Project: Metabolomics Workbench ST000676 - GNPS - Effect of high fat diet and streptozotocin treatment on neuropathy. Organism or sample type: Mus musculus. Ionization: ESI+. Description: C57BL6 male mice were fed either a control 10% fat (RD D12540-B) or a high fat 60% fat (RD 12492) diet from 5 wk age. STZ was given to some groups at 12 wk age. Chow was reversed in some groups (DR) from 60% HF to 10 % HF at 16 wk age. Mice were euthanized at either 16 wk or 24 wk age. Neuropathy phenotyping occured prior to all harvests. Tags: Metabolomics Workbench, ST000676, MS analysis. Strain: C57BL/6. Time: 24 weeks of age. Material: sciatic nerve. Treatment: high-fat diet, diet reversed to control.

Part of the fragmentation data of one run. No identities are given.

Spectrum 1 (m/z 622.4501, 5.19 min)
mz_values = [622.4455,605.4195,510.1855,605.3157,566.2516,119.0848,493.1879,454.1264,549.2607,279.1144,336.1820,509.1904,223.0491,471.3409]
intensity_values = [999,954,490,429,362,221,170,155,84,75,71,70,69,58]

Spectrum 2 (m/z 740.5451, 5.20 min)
mz_values = [740.5381,597.4880,681.4678,681.4411,350.3433,625.5321,723.4444,723.5115,625.5062,550.4901,680.4669,88.1110,413.2494,557.4719]
intensity_values = [999,241,62,43,41,37,27,27,26,18,17,17,15,15]

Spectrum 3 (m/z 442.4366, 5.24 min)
mz_values = [442.4369,59.0624,425.3552,425.3978,301.1392,407.2573,382.3646,407.4331,407.3813,424.3930,407.3420,102.1275,425.3000,141.0944]
intensity_values = [999,443,79,67,61,50,49,37,31,30,29,27,22,22]

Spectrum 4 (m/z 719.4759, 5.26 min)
mz_values = [719.4657,604.5400,184.0723,441.2960,702.4520,219.1750,616.4075,282.2776,301.1427,701.5388,621.4869,283.2778,702.5309,339.2925]
intensity_values = [999,792,493,320,286,186,123,99,84,82,81,79,74,73]

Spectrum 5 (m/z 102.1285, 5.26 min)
mz_values = [60.0469,102.1275,60.0833]
intensity_values = [999,927,296]

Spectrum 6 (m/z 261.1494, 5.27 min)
mz_values = [98.9763,160.0393,141.0052,158.9974,99.9790,215.1730,220.0449,159.0307,139.9978,124.1166,243.1218,201.0576,148.0795,99.9858]
intensity_values = [999,250,217,211,183,179,90,77,72,68,47,43,37,30]

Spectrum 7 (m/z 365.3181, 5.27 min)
mz_values = [365.3191,157.1000,159.1183,142.0801,253.1909,320.3092,143.0778,149.0234,320.2915,95.0907,279.0950,59.0634,81.0706,348.1868]
intensity_values = [999,117,77,49,33,32,28,27,18,17,17,17,16,14]

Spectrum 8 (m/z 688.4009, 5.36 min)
mz_values = [688.4056,630.4447,571.3715,586.1814,392.2868,393.2914,391.2844,585.1851,149.0214,628.3751,670.5182,573.4962,280.1662,279.1584]
intensity_values = [999,644,255,196,161,161,93,60,52,49,47,44,40,35]

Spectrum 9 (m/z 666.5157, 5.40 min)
mz_values = [621.3456,608.4655,649.3436,415.1812]
intensity_values = [999,438,51,22]

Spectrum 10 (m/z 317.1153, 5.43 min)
mz_values = [317.1144,256.9652,282.2467,59.0618,282.0843,154.9288,88.1107,221.0109]
intensity_values = [999,139,37,30,29,22,20,6]

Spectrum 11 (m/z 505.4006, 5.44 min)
mz_values = [505.3989,59.0630,503.8004,473.4046,488.3237,115.1276,150.0351,392.2887,88.1127]
intensity_values = [999,226,58,44,19,9,7,6,5]

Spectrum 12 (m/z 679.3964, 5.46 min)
mz_values = [184.0732,185.0764,59.0629,621.3439]
intensity_values = [999,192,111,52]

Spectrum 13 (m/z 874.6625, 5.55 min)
mz_values = [689.6440,614.5262,613.5230,575.5026,577.5175,601.5201]
intensity_values = [999,300,45,39,24,23]

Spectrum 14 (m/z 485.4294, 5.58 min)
mz_values = [485.4285,59.0629,468.4477,384.2421,71.0593,266.2830,467.4371,173.1287,256.2648]
intensity_values = [999,272,28,19,16,16,14,13,10]

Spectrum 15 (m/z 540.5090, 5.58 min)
mz_values = [480.1619,473.4157,88.1111,505.4717,59.0620,59.0676]
intensity_values = [999,992,802,769,519,263]

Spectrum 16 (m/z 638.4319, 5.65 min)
mz_values = [638.4329,621.3080,88.1125,509.1844,565.2439,453.1265,279.1164,335.1752,271.2071]
intensity_values = [999,879,190,175,152,37,32,29,21]

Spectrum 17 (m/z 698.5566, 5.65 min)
mz_values = [680.5472,698.5497,518.4954,262.2531,500.4837,536.5038,280.2605,653.4466,639.4485,681.4341]
intensity_values = [999,869,388,244,117,88,32,25,22,21]

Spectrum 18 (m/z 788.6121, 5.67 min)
mz_values = [788.6136,603.5269,184.0723,730.5425,602.5273,601.5266,770.5685,770.5377,339.2898,608.4937]
intensity_values = [999,360,139,82,38,18,10,9,8,8]

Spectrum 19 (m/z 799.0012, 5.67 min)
mz_values = [391.2820,613.5085,149.0224,614.5213,167.0362,279.1547,327.2959,741.5382,264.2663,780.6376,392.2923,184.0793,799.0045,739.5290]
intensity_values = [999,545,280,252,96,92,72,69,68,55,54,52,37,36]

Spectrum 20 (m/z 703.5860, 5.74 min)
mz_values = [184.0728,282.2789,283.2826,309.2962,308.2938,59.0631,185.0749]
intensity_values = [999,425,358,82,81,46,24]

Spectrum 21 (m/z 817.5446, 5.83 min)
mz_values = [817.5477,219.1742,759.5668,730.5432,184.0731,744.4547,628.5400,688.3922,799.6624,632.3340,799.6354,470.2259,179.1052,619.5798]
intensity_values = [999,207,181,109,101,73,70,65,54,51,36,34,32,31]

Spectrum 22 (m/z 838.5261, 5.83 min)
mz_values = [653.5460,780.5537,652.5378,651.5299,184.0722,697.5120]
intensity_values = [999,507,102,63,47,33]

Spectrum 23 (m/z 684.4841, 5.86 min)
mz_values = [667.4644,684.4928,119.0854,429.0873,543.4850,643.2888,399.3084,533.3732,649.4736,624.3222,387.3653]
intensity_values = [999,866,145,75,61,55,39,35,28,22,22]

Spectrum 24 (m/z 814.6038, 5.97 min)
mz_values = [629.5427,756.5552,628.5371,627.5306,184.0728,342.3080,341.3048,343.3140]
intensity_values = [999,735,192,128,115,40,32,22]

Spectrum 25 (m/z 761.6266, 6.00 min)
mz_values = [703.5736,184.0733,620.5328,576.5048,185.0767]
intensity_values = [999,343,47,45,22]

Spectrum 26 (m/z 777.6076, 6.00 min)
mz_values = [777.5978,592.5348,184.0725,628.5392,627.5331,719.5412,578.5245,591.5309,763.4542,651.5344,764.4601,734.0221,726.5592,725.5598]
intensity_values = [999,301,125,52,51,49,41,33,22,19,18,18,14,13]

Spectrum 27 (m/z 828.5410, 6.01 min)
mz_values = [828.5494,769.4769,645.4843,623.5020,627.5311,741.4630,629.5437,825.9199,810.6822,648.6290]
intensity_values = [999,128,114,8,7,6,6,5,5,5]

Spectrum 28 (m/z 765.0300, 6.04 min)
mz_values = [765.0297,623.5018,603.5333,624.5059,337.2722,579.5237,721.5139,184.0718,739.4583,706.5410,457.1988,604.5356,703.5736,520.5101]
intensity_values = [999,871,555,482,95,81,67,57,48,41,40,37,27,20]

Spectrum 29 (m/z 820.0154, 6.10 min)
mz_values = [820.0132,184.0736,385.2761,603.5322,604.5355,627.5367,761.5937,628.5444,764.4677,763.4560,338.3048,457.1967,459.2147,763.4116]
intensity_values = [999,269,241,224,194,153,132,107,85,70,49,32,31,30]

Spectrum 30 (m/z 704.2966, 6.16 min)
mz_values = [184.0729,185.0755,686.5666,282.2787]
intensity_values = [999,148,46,43]
